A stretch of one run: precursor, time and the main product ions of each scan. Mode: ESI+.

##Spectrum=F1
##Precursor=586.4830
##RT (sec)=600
(95.0864, 18)
(231.2141, 13)
(233.2278, 14)
(275.3085, 8)
(280.3028, 27)
(298.3167, 20)
(381.2594, 9)
(524.5076, 13)
(548.5347, 19)
(566.4952, 13)
(566.5497, 37)
(567.3422, 13)
(567.4705, 9)
(567.5529, 26)
(569.4808, 12)
(570.5019, 14)
(583.3461, 10)
(583.8967, 12)
(584.4305, 13)
(584.4838, 10)
(584.5634, 100)
(586.4833, 18)

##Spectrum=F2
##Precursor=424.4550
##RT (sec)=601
(87.0415, 8)
(89.0593, 7)
(107.0914, 7)
(123.0846, 7)
(133.0772, 9)
(133.1013, 9)
(151.0452, 4)
(165.0906, 8)
(172.1696, 5)
(200.2016, 10)
(239.1665, 13)
(249.2639, 4)
(363.3096, 4)
(377.3202, 11)
(379.3041, 4)
(422.2343, 11)
(422.3638, 9)
(424.4495, 100)

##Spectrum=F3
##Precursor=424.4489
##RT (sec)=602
(111.1127, 6)
(172.1712, 3)
(174.0995, 5)
(195.1264, 4)
(214.1946, 5)
(227.1696, 6)
(277.1154, 6)
(340.3559, 4)
(354.3133, 3)
(377.2834, 4)
(377.3338, 9)
(378.3135, 6)
(408.3018, 3)
(422.2415, 5)
(422.3796, 20)
(424.4546, 100)

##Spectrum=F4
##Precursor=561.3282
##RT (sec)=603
(124.0820, 9)
(165.1171, 7)
(167.0676, 7)
(170.0536, 6)
(178.9689, 5)
(203.1279, 8)
(223.2089, 9)
(225.1047, 6)
(252.2607, 6)
(264.2773, 12)
(265.2681, 11)
(282.2883, 6)
(310.1586, 6)
(310.3201, 7)
(457.2723, 9)
(513.3291, 13)
(515.3420, 9)
(546.2881, 5)
(546.5339, 12)
(559.3785, 88)
(559.5125, 14)
(561.3243, 100)

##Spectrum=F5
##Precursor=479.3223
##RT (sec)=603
(87.0410, 8)
(98.9797, 6)
(116.9930, 5)
(121.0874, 7)
(124.9214, 12)
(147.1209, 11)
(187.1521, 11)
(238.1612, 8)
(267.1669, 14)
(270.1848, 8)
(342.1096, 9)
(431.3647, 5)
(435.3571, 14)
(454.9717, 7)
(459.2689, 7)
(476.3067, 5)
(477.2869, 5)
(477.4235, 13)
(479.3202, 100)

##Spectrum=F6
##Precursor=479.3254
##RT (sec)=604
(85.0640, 8)
(87.0431, 6)
(98.9784, 4)
(133.0832, 7)
(142.9489, 4)
(160.1103, 5)
(166.0659, 8)
(225.1473, 4)
(267.1743, 4)
(311.1378, 4)
(404.9826, 4)
(423.3826, 3)
(431.3347, 3)
(433.2266, 4)
(435.3596, 7)
(438.9493, 9)
(456.9324, 3)
(459.2813, 3)
(476.3507, 3)
(477.3842, 7)
(479.3279, 100)

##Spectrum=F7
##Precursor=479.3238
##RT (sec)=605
(82.9504, 6)
(87.0356, 6)
(98.9860, 12)
(124.9305, 7)
(239.1544, 6)
(256.2999, 8)
(267.1685, 6)
(311.1481, 7)
(312.1349, 7)
(329.1914, 6)
(336.2092, 9)
(348.2698, 11)
(350.2719, 6)
(361.1599, 9)
(361.2406, 7)
(435.3787, 8)
(436.4041, 8)
(440.1463, 7)
(458.3214, 8)
(459.2792, 17)
(477.4225, 15)
(479.3253, 100)

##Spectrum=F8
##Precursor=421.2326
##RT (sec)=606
(99.1167, 6)
(133.0890, 3)
(146.9603, 9)
(146.9790, 7)
(195.1223, 4)
(212.2368, 5)
(214.8756, 5)
(251.0925, 8)
(295.2203, 4)
(304.9766, 5)
(321.1411, 10)
(322.1469, 13)
(378.3255, 3)
(381.1183, 12)
(412.9392, 6)
(419.2745, 5)
(419.3335, 5)
(421.2361, 100)

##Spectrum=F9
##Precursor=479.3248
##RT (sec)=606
(89.0590, 16)
(98.9838, 8)
(124.9342, 13)
(139.0721, 7)
(162.1279, 6)
(167.0693, 7)
(195.1744, 8)
(215.0698, 8)
(218.9188, 8)
(269.1873, 8)
(283.1725, 6)
(301.8214, 8)
(311.1379, 18)
(364.9172, 11)
(422.2898, 6)
(426.4176, 6)
(459.2846, 8)
(476.2490, 5)
(476.2926, 5)
(476.4952, 6)
(477.4006, 7)
(479.3250, 100)

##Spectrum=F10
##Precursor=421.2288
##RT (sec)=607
(146.9856, 6)
(164.9916, 4)
(195.1221, 14)
(203.0514, 7)
(218.9163, 3)
(221.0559, 5)
(223.1226, 9)
(258.2747, 7)
(293.1408, 4)
(321.1426, 33)
(343.2057, 5)
(353.2332, 5)
(377.3387, 9)
(378.3165, 3)
(380.3044, 4)
(381.1150, 3)
(419.0864, 3)
(419.2742, 5)
(421.2338, 100)

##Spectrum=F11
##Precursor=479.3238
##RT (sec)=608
(98.9835, 4)
(116.9926, 4)
(124.9375, 13)
(127.1140, 6)
(135.1199, 4)
(201.1559, 5)
(209.1115, 6)
(231.1186, 7)
(267.1732, 3)
(283.1625, 3)
(287.2257, 4)
(287.9648, 5)
(311.1365, 12)
(312.1490, 3)
(420.8359, 4)
(459.2853, 3)
(465.3861, 4)
(473.2864, 4)
(476.2831, 4)
(476.4043, 4)
(477.3203, 6)
(479.3243, 100)

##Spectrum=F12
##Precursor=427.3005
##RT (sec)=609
(90.9764, 65)
(115.0756, 54)
(157.0991, 35)
(165.0924, 96)
(311.2886, 46)
(320.9714, 41)
(365.1546, 93)
(380.2900, 50)
(385.2133, 65)
(406.7958, 59)
(422.8121, 43)
(425.2116, 48)
(425.2861, 100)

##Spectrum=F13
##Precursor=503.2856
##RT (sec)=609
(123.9536, 9)
(135.0823, 8)
(168.0757, 11)
(175.1329, 10)
(317.2134, 5)
(351.8593, 6)
(357.2514, 6)
(370.3118, 12)
(371.1733, 10)
(433.0008, 6)
(457.2769, 24)
(483.3339, 5)
(500.4449, 5)
(501.2539, 7)
(501.3127, 16)
(501.3691, 25)
(503.2831, 100)

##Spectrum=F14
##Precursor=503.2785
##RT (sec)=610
(87.0488, 9)
(89.0591, 5)
(215.1843, 5)
(231.1213, 9)
(233.1643, 6)
(265.0650, 7)
(375.2344, 6)
(418.3476, 6)
(457.2858, 10)
(458.2961, 12)
(484.3425, 4)
(500.4426, 6)
(500.4889, 5)
(501.3015, 5)
(501.3398, 6)
(501.3958, 4)
(501.4448, 4)
(503.2778, 100)

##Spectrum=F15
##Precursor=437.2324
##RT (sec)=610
(80.9692, 6)
(89.0602, 5)
(90.9768, 4)
(98.9842, 100)
(100.9912, 8)
(135.1089, 7)
(195.1675, 4)
(233.0784, 6)
(233.1723, 4)
(267.1594, 6)
(304.1255, 5)
(331.1805, 6)
(379.2494, 4)
(388.1565, 4)
(394.3664, 4)
(395.2596, 4)
(419.2898, 5)
(435.2123, 6)
(435.3774, 6)
(437.2329, 35)

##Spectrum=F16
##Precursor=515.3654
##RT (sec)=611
(228.2104, 21)
(254.8651, 22)
(256.2613, 49)
(357.9314, 27)
(359.2941, 26)
(393.1672, 39)
(437.3647, 27)
(457.3262, 23)
(470.3123, 34)
(477.3576, 23)
(481.1460, 24)
(494.4415, 40)
(495.3564, 40)
(496.0474, 30)
(512.3989, 22)
(512.5051, 74)
(513.3076, 40)
(513.3432, 33)
(513.3907, 100)
(513.5069, 34)
(513.8420, 34)

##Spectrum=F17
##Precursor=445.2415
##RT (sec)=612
(94.0709, 4)
(191.1761, 4)
(250.1462, 3)
(276.1620, 7)
(289.2983, 7)
(299.1150, 4)
(372.2560, 8)
(399.2406, 16)
(427.3569, 7)
(442.3064, 5)
(442.4490, 7)
(443.2164, 5)
(443.2540, 3)
(443.3040, 15)
(443.3365, 21)
(445.2419, 100)

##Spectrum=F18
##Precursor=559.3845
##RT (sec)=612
(87.0460, 31)
(101.0958, 7)
(115.0738, 10)
(175.1292, 7)
(177.1183, 8)
(203.1268, 19)
(205.1359, 8)
(213.2307, 10)
(250.2156, 7)
(261.1696, 8)
(320.2175, 6)
(415.3188, 12)
(453.1794, 6)
(492.0140, 7)
(515.3163, 11)
(533.8922, 10)
(556.3625, 22)
(556.4003, 13)
(557.3121, 10)
(557.3749, 22)
(557.4350, 7)
(559.3786, 100)

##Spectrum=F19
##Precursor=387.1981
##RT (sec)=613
(131.0706, 6)
(133.0875, 8)
(149.1320, 6)
(175.0970, 5)
(176.1525, 4)
(184.1246, 6)
(218.1937, 6)
(270.9822, 12)
(341.1657, 5)
(341.2006, 7)
(342.1541, 7)
(342.1990, 7)
(371.2201, 10)
(384.1963, 5)
(384.2843, 5)
(385.1399, 4)
(385.2586, 32)
(387.1956, 100)

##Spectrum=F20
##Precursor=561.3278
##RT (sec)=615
(87.0547, 6)
(131.0737, 5)
(141.0518, 8)
(146.1012, 4)
(156.1335, 5)
(282.2859, 9)
(295.0028, 5)
(304.2804, 5)
(469.3093, 8)
(500.2294, 5)
(503.4326, 6)
(515.3066, 9)
(516.2952, 6)
(538.8920, 5)
(542.3426, 6)
(546.5007, 5)
(547.3238, 5)
(559.3077, 6)
(559.3799, 64)
(559.4581, 5)
(559.5133, 11)
(561.3232, 100)

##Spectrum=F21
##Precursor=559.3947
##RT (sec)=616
(85.1057, 29)
(87.0450, 100)
(123.0244, 17)
(133.0943, 20)
(145.0873, 16)
(242.2946, 18)
(261.1653, 21)
(321.1429, 16)
(322.2466, 23)
(394.6833, 21)
(400.8250, 14)
(422.0592, 23)
(435.2018, 30)
(463.8693, 13)
(482.9653, 14)
(501.8534, 22)
(502.8670, 13)
(515.3287, 21)
(530.9527, 22)
(534.3420, 14)
(556.3658, 31)
(557.4194, 23)

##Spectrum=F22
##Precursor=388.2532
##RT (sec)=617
(177.1087, 60)
(184.8921, 38)
(192.1018, 40)
(197.0470, 44)
(229.0669, 31)
(275.0710, 46)
(296.3311, 60)
(318.3062, 46)
(327.1967, 38)
(341.1794, 42)
(372.2334, 71)
(386.2691, 40)
(386.3672, 100)

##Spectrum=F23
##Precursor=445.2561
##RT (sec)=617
(119.0907, 26)
(141.1275, 24)
(169.0430, 19)
(243.0976, 27)
(335.2924, 25)
(371.2317, 39)
(387.2040, 24)
(399.2257, 66)
(400.3845, 21)
(428.3560, 22)
(443.2703, 42)
(443.3290, 100)
(443.4442, 37)

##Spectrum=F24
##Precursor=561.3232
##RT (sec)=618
(101.0646, 5)
(105.0692, 9)
(130.1035, 9)
(139.1480, 6)
(151.0695, 6)
(310.3112, 9)
(378.3374, 10)
(428.2841, 6)
(457.2815, 8)
(462.1094, 11)
(479.3624, 8)
(503.3260, 11)
(515.2289, 7)
(515.3158, 13)
(546.4940, 7)
(547.3281, 6)
(557.4584, 7)
(558.8396, 6)
(559.3208, 9)
(559.3822, 91)
(559.5225, 17)
(561.3202, 100)

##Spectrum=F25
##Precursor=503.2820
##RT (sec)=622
(83.0875, 10)
(109.1030, 8)
(123.0885, 7)
(341.1956, 8)
(355.1977, 6)
(437.1982, 12)
(437.2295, 7)
(457.2750, 6)
(458.2746, 4)
(484.4366, 8)
(500.5161, 8)
(501.3071, 6)
(501.3426, 14)
(501.3875, 8)
(503.2821, 100)

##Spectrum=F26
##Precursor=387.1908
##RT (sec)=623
(133.0852, 42)
(167.0667, 39)
(219.1327, 33)
(283.2522, 26)
(296.3310, 30)
(364.3079, 22)
(364.8573, 25)
(371.2331, 26)
(385.2520, 75)
(385.2831, 100)
(385.3567, 74)

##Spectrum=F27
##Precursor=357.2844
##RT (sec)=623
(109.1022, 100)
(119.0849, 48)
(121.0972, 63)
(143.1105, 75)
(149.1326, 35)
(157.0993, 43)
(162.1396, 50)
(167.1075, 37)
(175.1389, 38)
(176.1516, 57)
(207.1429, 42)
(211.1463, 58)
(212.1092, 37)
(243.2121, 48)
(247.1758, 40)
(259.1680, 40)
(275.1996, 53)
(301.2232, 35)
(302.1707, 40)
(309.7223, 62)
(338.3723, 53)
(339.2773, 75)

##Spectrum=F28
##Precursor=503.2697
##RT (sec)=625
(93.0664, 31)
(102.1267, 31)
(277.2276, 69)
(291.2233, 48)
(337.3129, 71)
(364.0525, 54)
(399.1341, 35)
(406.9575, 33)
(437.2204, 98)
(444.4131, 46)
(457.2772, 87)
(459.2095, 33)
(459.2732, 44)
(463.3499, 48)
(484.2789, 38)
(501.2989, 63)
(501.3736, 100)
(501.4124, 37)

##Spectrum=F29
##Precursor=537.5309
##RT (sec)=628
(99.0767, 5)
(155.1478, 6)
(256.2664, 10)
(281.2972, 47)
(282.2771, 100)
(283.2242, 7)
(283.2844, 32)
(284.7818, 5)
(299.3042, 21)
(300.3148, 12)
(301.3119, 5)
(318.2967, 5)
(411.1584, 6)
(423.9740, 6)
(477.2291, 6)
(479.3175, 9)
(480.3372, 5)
(492.3887, 6)
(534.9551, 5)
(535.3156, 8)
(535.4290, 11)
(537.5323, 56)

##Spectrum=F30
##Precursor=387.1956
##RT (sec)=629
(89.0616, 6)
(135.1192, 5)
(148.9836, 6)
(189.1565, 7)
(216.9332, 7)
(316.3107, 5)
(341.1631, 5)
(341.1942, 19)
(342.1962, 6)
(355.6521, 4)
(367.1241, 5)
(371.2033, 7)
(385.2505, 41)
(385.2869, 15)
(387.1947, 100)

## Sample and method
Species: Homo sapiens
Instrument: maXis
Study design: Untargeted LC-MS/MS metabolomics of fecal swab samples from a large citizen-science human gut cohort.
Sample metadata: material: feces; extract: 90% ethanol, resuspended in 50% methanol; clinical group: unhealthy (not otherwise specified)
Title: AmericanGut3K dataset
Keywords: Fecal
